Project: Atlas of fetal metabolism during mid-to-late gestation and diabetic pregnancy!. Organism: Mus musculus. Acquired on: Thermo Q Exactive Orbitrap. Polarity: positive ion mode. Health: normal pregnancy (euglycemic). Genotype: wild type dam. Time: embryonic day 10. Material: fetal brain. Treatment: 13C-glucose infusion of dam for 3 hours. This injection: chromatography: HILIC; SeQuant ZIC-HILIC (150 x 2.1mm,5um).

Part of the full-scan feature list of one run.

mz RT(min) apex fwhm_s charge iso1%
431.0631 5.26 3.1e4 22 - -
634.1642 5.26 2.9e4 19 - -
245.1600 5.26 2.8e4 25 - -
101.0598 5.26 2.8e4 25 - -
439.0515 5.26 2.8e4 22 - -
199.0629 5.26 2.8e4 28 - -
538.0939 5.26 2.7e4 28 - -
461.1880 5.26 2.4e4 13 - -
82.9890 5.26 2.3e4 16 - -
133.0790 5.26 2.3e4 12 - -
461.0331 5.26 2.2e4 16 - -
184.1175 5.26 2.2e4 19 - -
149.1168 5.26 2.0e4 41 - -
167.0447 5.26 1.9e4 19 - -
202.1068 5.26 1.9e4 25 - -
186.0755 5.26 1.8e4 31 - -
816.2188 5.31 1.7e5 25 1 50
212.1380 5.31 5.5e4 35 - -
301.0102 5.31 4.5e4 31 - -
134.1214 5.31 4.4e4 19 - -
212.0701 5.31 4.1e4 22 - -
418.1624 5.31 3.4e4 28 - -
98.0966 5.31 3.4e4 31 - -
450.0942 5.31 3.3e4 25 - -
667.0846 5.31 3.1e4 25 - -
201.0598 5.31 3.0e4 16 - -
401.2463 5.31 2.3e4 53 - -
134.1378 5.31 2.2e4 25 - -
143.1063 5.31 1.7e4 35 - -
198.1120 5.31 1.6e4 25 - -
212.1113 5.36 1.4e5 28 - -
348.1404 5.36 1.1e5 19 - -
444.1362 5.36 1.0e5 19 1 25
158.0443 5.36 6.8e4 25 - -
191.1102 5.36 2.6e4 168 - -
159.0647 5.36 2.2e4 32 - -
145.0968 5.36 1.7e4 35 - -
180.1014 5.36 1.5e4 41 - -
242.1570 5.36 1.4e4 32 - -
212.1265 5.42 1.1e5 31 - -
258.1187 5.42 8.7e4 31 - -
455.1790 5.42 7.1e4 25 - -
396.1071 5.42 6.1e4 16 - -
529.2173 5.42 4.3e4 16 - -
238.0737 5.42 3.0e4 19 - -
322.1599 5.42 2.4e4 12 - -
278.1336 5.42 2.1e4 22 - -
182.1019 5.42 1.7e4 19 - -
215.1383 5.42 1.6e4 35 - -
215.1633 5.42 1.6e4 29 - -
421.1990 5.42 1.5e4 22 - -
212.0611 5.47 1.3e5 53 - -
222.0964 5.47 1.2e5 38 - -
213.0937 5.47 1.1e5 47 - -
312.1640 5.47 1.1e5 22 - -
330.1299 5.47 9.5e4 16 - -
292.1492 5.47 8.5e4 22 - -
282.0822 5.47 8.4e4 22 1 16
224.1121 5.47 8.1e4 32 - -
215.0935 5.47 7.4e4 50 - -
266.1225 5.47 4.9e4 34 - -
339.1750 5.47 4.8e4 25 - -
614.1787 5.47 3.9e4 82 - -
359.1834 5.47 3.8e4 25 - -
168.0684 5.47 3.5e4 205 - -
206.1381 5.47 3.1e4 25 - -
100.0395 5.47 2.9e4 29 - -
422.1034 5.47 2.5e4 16 - -
152.0371 5.47 2.3e4 22 - -
238.1276 5.47 2.3e4 22 - -
314.1702 5.47 1.5e4 12 - -
198.1231 5.47 1.4e4 25 - -
356.2165 5.52 2.0e5 22 1 18
212.0838 5.52 1.5e5 54 - -
277.0843 5.52 1.2e5 25 - -
212.0732 5.52 8.5e4 41 - -
212.0808 5.52 7.7e4 41 - -
155.0098 5.52 6.8e4 25 - -
212.0641 5.52 6.4e4 16 - -
212.1143 5.52 5.2e4 29 - -
187.0707 5.52 4.7e4 25 - -
164.0734 5.52 4.4e4 22 - -
218.1130 5.52 4.4e4 25 - -
196.0962 5.52 4.2e4 22 - -
227.1016 5.52 3.8e4 25 - -
487.1763 5.52 3.6e4 12 - -
197.0527 5.52 3.1e4 25 - -
430.2533 5.52 3.1e4 16 - -
127.0499 5.52 3.0e4 22 - -
437.0414 5.52 2.5e4 25 - -
171.1374 5.52 2.4e4 47 - -
188.0912 5.52 2.3e4 38 - -
247.1281 5.52 2.2e4 25 - -
177.0864 5.52 2.2e4 22 - -
119.1040 5.52 1.9e4 16 - -
230.1129 5.52 1.9e4 35 - -
100.1123 5.52 1.8e4 44 - -
222.1075 5.52 1.7e4 19 - -
104.0825 5.52 1.7e4 22 - -
373.1358 5.52 1.7e4 16 - -
228.2315 5.52 1.6e4 22 - -
224.1851 5.52 1.4e4 16 - -
589.2180 5.52 1.4e4 16 - -
307.1388 5.52 1.2e4 13 - -
213.1590 5.52 1.2e4 13 - -
217.0674 5.57 1.8e5 25 1 12
118.1212 5.57 1.5e5 9 - -
194.1017 5.57 1.4e5 32 - -
400.1134 5.57 7.5e4 29 - -
272.0882 5.57 5.6e4 22 - -
212.1779 5.57 5.0e4 16 - -
166.1069 5.57 4.9e4 35 - -
212.1179 5.57 4.4e4 22 - -
212.0786 5.57 4.4e4 41 - -
500.2949 5.57 4.0e4 22 - -
266.0738 5.57 3.7e4 22 - -
172.0363 5.57 3.4e4 22 - -
422.1812 5.57 2.8e4 22 - -
384.1778 5.57 2.7e4 16 - -
457.1888 5.57 2.3e4 13 - -
176.9918 5.57 1.6e4 13 - -
81.4720 5.57 1.3e4 13 - -
104.0594 5.57 1.3e4 22 - -
267.0576 5.63 1.5e5 22 - -
352.1698 5.63 1.1e5 16 - -
341.1726 5.63 8.7e4 22 - -
269.1345 5.63 6.6e4 16 - -
482.1530 5.63 4.5e4 31 - -
162.0496 5.63 2.9e4 19 - -
84.0811 5.63 2.9e4 19 - -
244.0788 5.63 2.8e4 19 - -
255.1191 5.63 2.7e4 13 - -
123.0551 5.63 2.6e4 44 - -
245.0759 5.63 2.0e4 19 - -
252.1179 5.63 2.0e4 13 - -
428.1544 5.63 1.7e4 19 - -
452.3205 5.63 1.6e4 19 - -
118.0730 5.68 1.8e5 47 - -
212.1290 5.68 1.4e5 66 - -
235.0917 5.68 7.8e4 19 - -
244.1282 5.68 5.4e4 32 - -
171.0891 5.68 4.1e4 32 - -
478.1455 5.68 3.1e4 19 - -
154.0493 5.68 2.6e4 38 - -
74.0605 5.68 2.1e4 56 - -
133.0790 5.68 1.9e4 13 - -
257.0734 5.73 1.4e5 29 - -
316.1146 5.73 1.2e5 29 - -
212.1756 5.73 8.0e4 29 - -
216.1224 5.73 5.7e4 29 - -
166.0718 5.73 5.4e4 19 - -
245.1486 5.73 2.4e4 44 - -
103.0503 5.73 2.2e4 13 - -
267.1190 5.79 1.3e5 22 - -
422.1577 5.79 6.2e4 35 - -
786.1602 5.79 5.4e4 26 - -
203.1020 5.79 5.2e4 35 - -
273.0473 5.79 5.2e4 29 - -
190.0119 5.79 3.3e4 19 - -
215.1019 5.79 2.4e4 44 - -
160.0340 5.84 1.1e5 34 - -
381.1789 5.84 8.1e4 22 - -
350.1543 5.84 6.2e4 19 - -
190.0493 5.84 3.3e4 66 - -
237.1954 5.84 3.0e4 50 - -
330.1565 5.84 2.7e4 19 - -
186.1484 5.84 2.5e4 60 - -
120.0837 5.89 1.9e5 13 - -
174.0381 5.89 1.0e5 26 - -
253.1151 5.89 9.6e4 22 - -
211.1048 5.89 9.4e4 22 - -
397.3415 5.89 6.1e4 19 - -
139.0557 5.89 5.6e4 32 - -
368.1656 5.89 4.6e4 12 - -
468.1611 5.89 4.3e4 19 - -
227.1383 5.89 4.3e4 22 - -
729.2415 5.89 3.7e4 22 - -
337.1592 5.89 3.4e4 26 - -
448.0841 5.89 3.3e4 41 - -
136.0211 5.95 7.9e4 258 - -
232.1307 5.95 6.8e4 19 - -
155.0424 5.95 3.9e4 22 - -
252.0475 5.95 3.6e4 19 - -
354.2010 6.00 1.7e5 35 - -
248.1232 6.00 1.7e5 25 - -
115.0502 6.00 1.6e5 32 - -
387.1416 6.00 1.3e5 22 - -
309.1466 6.00 1.2e5 44 - -
204.0625 6.00 1.2e5 19 - -
445.1631 6.00 1.1e5 41 - -
226.0443 6.00 1.1e5 28 - -
279.1001 6.00 1.0e5 22 - -
157.0968 6.00 9.8e4 47 - -
147.0437 6.00 9.7e4 22 - -
123.0441 6.00 9.7e4 16 - -
235.0796 6.00 9.1e4 63 - -
119.0489 6.00 8.1e4 19 - -
198.0884 6.00 7.8e4 22 - -
154.0261 6.00 7.7e4 28 - -
123.0402 6.00 6.5e4 57 - -
260.1961 6.00 5.7e4 26 - -
297.1438 6.00 5.0e4 22 - -
306.0798 6.00 4.3e4 16 - -
182.1076 6.00 4.2e4 13 - -
428.2048 6.00 2.3e4 16 - -
116.0895 6.05 1.8e5 22 - -
272.0789 6.05 1.7e5 28 - -
286.1750 6.05 1.4e5 35 - -
116.0505 6.05 1.2e5 35 - -
225.0863 6.05 5.8e4 22 - -
254.1227 6.05 5.7e4 44 - -
409.1233 6.05 5.5e4 16 - -
116.1751 6.05 4.4e4 22 - -
467.1236 6.05 2.4e4 19 - -
350.1004 6.10 2.0e5 16 - -
161.0914 6.10 1.5e5 25 - -
371.1118 6.10 1.4e5 19 - -
372.0820 6.10 7.0e4 16 - -
343.2328 6.10 4.3e4 19 - -
102.0914 6.10 3.1e4 82 - -
146.0806 6.16 2.6e5 25 - -
188.0345 6.16 2.3e5 22 - -
284.0978 6.16 6.6e4 31 - -
167.1537 6.16 6.3e4 28 - -
201.1225 6.21 2.0e5 25 - -
160.1389 6.21 1.7e5 19 - -
143.0811 6.21 1.6e5 25 - -
160.1856 6.21 1.4e5 25 - -
160.0781 6.21 1.4e5 19 - -
116.0963 6.21 9.4e4 25 - -
116.0805 6.21 8.3e4 25 - -
393.1674 6.21 6.0e4 34 - -
85.0272 6.21 4.8e4 15 - -
219.1331 6.21 4.8e4 51 - -
162.0957 6.26 2.5e5 25 - -
160.1550 6.26 2.0e5 22 - -
213.0627 6.26 1.4e5 19 - -
203.1384 6.26 1.0e5 51 - -
160.1878 6.26 9.3e4 22 - -
364.1153 6.26 9.0e4 22 - -
160.1588 6.26 8.2e4 19 - -
146.1648 6.26 7.9e4 63 - -
91.2860 6.26 5.1e4 32 - -
330.1678 6.26 3.6e4 73 - -
256.1746 6.26 3.3e4 60 - -
161.1298 6.31 1.4e5 19 - -
247.1279 6.31 1.3e5 31 - -
144.1014 6.31 7.6e4 32 - -
139.0175 6.31 4.8e4 88 - -
103.0390 6.31 3.2e4 22 - -
160.1534 6.36 1.3e5 32 - -
471.1596 6.36 8.1e4 22 - -
596.2136 6.36 6.5e4 16 - -
100.0758 6.36 3.6e4 63 - -
162.0842 6.41 1.5e5 13 - -
102.0913 6.41 7.1e4 25 - -
207.1585 6.41 3.5e4 41 - -
362.1194 6.41 2.8e4 16 - -
269.0385 6.47 2.0e5 19 - -
236.1491 6.47 5.4e4 16 - -
291.0203 6.47 4.8e4 16 - -
279.1174 6.47 4.7e4 19 - -
112.0756 6.47 3.9e4 16 - -
83.0607 6.47 2.7e4 45 - -
353.1537 6.52 9.6e4 31 - -
183.0428 6.52 8.0e4 22 - -
262.1275 6.52 7.2e4 22 - -
204.0860 6.52 7.2e4 32 - -
718.0192 6.52 6.1e4 25 - -
344.0889 6.52 6.0e4 16 - -
334.1383 6.52 6.0e4 16 - -
192.1225 6.52 5.6e4 13 - -
716.0221 6.52 4.9e4 25 - -
152.0562 6.52 4.7e4 25 - -
234.1328 6.52 4.5e4 41 - -
164.9941 6.52 3.6e4 13 - -
212.1484 6.52 2.9e4 13 - -
212.0697 6.52 2.5e4 22 - -
180.0861 6.57 2.6e5 19 1 17
289.0477 6.57 2.3e5 19 1 11
214.0985 6.57 2.2e5 38 - -
212.0131 6.57 1.9e5 38 - -
230.0415 6.57 1.9e5 13 - -
213.0151 6.57 1.8e5 13 - -
212.0595 6.57 1.8e5 19 - -
198.0966 6.57 1.7e5 22 - -
256.1646 6.57 1.3e5 48 - -
258.0438 6.57 1.2e5 10 - -
154.0494 6.57 1.2e5 16 - -
307.0581 6.57 1.0e5 19 - -
144.0651 6.57 8.9e4 35 - -
187.1258 6.57 7.3e4 339 - -
254.0684 6.57 6.7e4 13 - -
380.1105 6.57 6.4e4 13 - -
150.0579 6.57 6.1e4 29 - -
308.0897 6.57 6.0e4 32 - -
216.0624 6.57 5.6e4 13 - -
330.1282 6.57 5.4e4 13 - -
222.0963 6.57 5.2e4 38 - -
203.0907 6.57 4.9e4 16 - -
259.0916 6.57 4.8e4 13 - -
225.0709 6.57 4.5e4 25 - -
185.0802 6.57 4.3e4 13 - -
408.1419 6.57 4.3e4 16 - -
251.0688 6.57 4.1e4 13 - -
172.0961 6.57 3.9e4 35 - -
167.0698 6.57 3.6e4 13 - -
150.0756 6.57 3.4e4 32 - -
218.1015 6.57 3.4e4 29 - -
167.0479 6.57 3.1e4 13 - -
174.0392 6.57 3.0e4 19 - -
158.1172 6.57 2.8e4 35 - -
722.0136 6.57 2.6e4 13 - -
193.1329 6.57 2.6e4 32 - -
237.1072 6.57 2.5e4 25 - -
413.0957 6.63 8.6e4 16 - -
204.0973 6.63 7.3e4 32 - -
313.9820 6.63 5.8e4 16 - -
332.0737 6.63 5.4e4 29 - -
350.1009 6.63 5.2e4 22 - -
187.1071 6.63 4.7e4 29 - -
190.0816 6.63 4.0e4 22 - -
433.3295 6.63 3.7e4 38 - -
872.0731 6.63 3.0e4 13 - -
168.1226 6.63 2.2e4 32 - -
210.0603 6.68 1.8e5 19 - -
79.2289 6.68 1.3e5 16 - -
74.0604 6.68 1.2e5 13 - -
79.0069 6.68 1.1e5 10 - -
79.4508 6.68 1.0e5 16 - -
212.0530 6.68 6.9e4 29 - -
552.0577 6.68 6.8e4 13 - -
497.0571 6.68 6.5e4 16 - -
554.0551 6.68 5.4e4 13 1 43
874.0708 6.68 5.0e4 16 - -
658.0635 6.68 4.7e4 16 - -
194.0090 6.68 4.5e4 19 - -
201.0152 6.68 4.5e4 13 - -
605.0590 6.68 4.4e4 13 - -
283.0490 6.68 4.3e4 13 - -
196.0063 6.68 3.4e4 16 - -
255.1169 6.68 2.4e4 13 - -
198.0101 6.68 2.1e4 16 - -
707.0732 6.73 2.6e5 16 - -
338.0487 6.73 2.6e5 16 - -
340.0459 6.73 2.3e5 16 - -
159.0508 6.73 2.1e5 13 - -
283.2814 6.73 2.0e5 60 - -
280.2624 6.73 1.7e5 66 - -
178.0705 6.73 1.6e5 16 - -
721.0524 6.73 1.6e5 16 - -
179.0399 6.73 1.2e5 16 - -
336.0518 6.73 1.2e5 16 - -
446.0522 6.73 1.2e5 16 - -
177.0430 6.73 1.1e5 16 - -
212.0626 6.73 1.1e5 26 - -
342.0429 6.73 9.7e4 16 - -
499.0549 6.73 9.6e4 16 - -
285.0459 6.73 9.3e4 16 - -
444.0553 6.73 8.9e4 16 - -
360.1386 6.73 8.1e4 22 - -
244.0477 6.73 7.4e4 16 - -
448.0495 6.73 7.2e4 13 - -
501.0515 6.73 6.5e4 16 - -
574.0924 6.73 6.0e4 19 - -
607.0565 6.73 5.7e4 16 - -
256.2625 6.73 5.6e4 38 - -
553.0566 6.73 5.2e4 16 - -
873.0724 6.73 5.1e4 16 - -
442.0574 6.73 4.5e4 16 - -
192.0649 6.73 3.8e4 19 - -
242.1224 6.73 3.7e4 19 - -
208.0447 6.73 3.5e4 16 - -
206.1326 6.73 3.4e4 13 - -
80.9482 6.73 3.3e4 16 - -
304.0851 6.73 3.0e4 13 - -
159.0760 6.73 2.9e4 35 - -
179.0632 6.73 2.7e4 26 - -
174.1120 6.73 2.5e4 38 - -
236.0052 6.73 2.4e4 13 - -
209.9866 6.73 2.1e4 19 - -
179.0544 6.78 2.6e5 12 - -
310.1119 6.78 2.3e5 12 - -
228.1069 6.78 2.3e5 16 1 27
384.1484 6.78 2.1e5 25 - -
274.0910 6.78 1.9e5 16 - -
231.0967 6.78 1.6e5 32 - -
120.0834 6.78 1.5e5 12 - -
194.0653 6.78 1.5e5 12 - -
669.1776 6.78 1.4e5 32 1 45
292.1015 6.78 1.4e5 16 - -
189.1059 6.78 1.4e5 19 - -
120.0712 6.78 1.2e5 13 - -
192.0497 6.78 1.2e5 25 - -
120.0489 6.78 1.2e5 16 - -
165.0752 6.78 1.1e5 19 - -
135.0663 6.78 1.1e5 29 - -
120.0746 6.78 1.1e5 13 - -
252.1068 6.78 9.5e4 19 - -
148.0600 6.78 9.2e4 32 - -
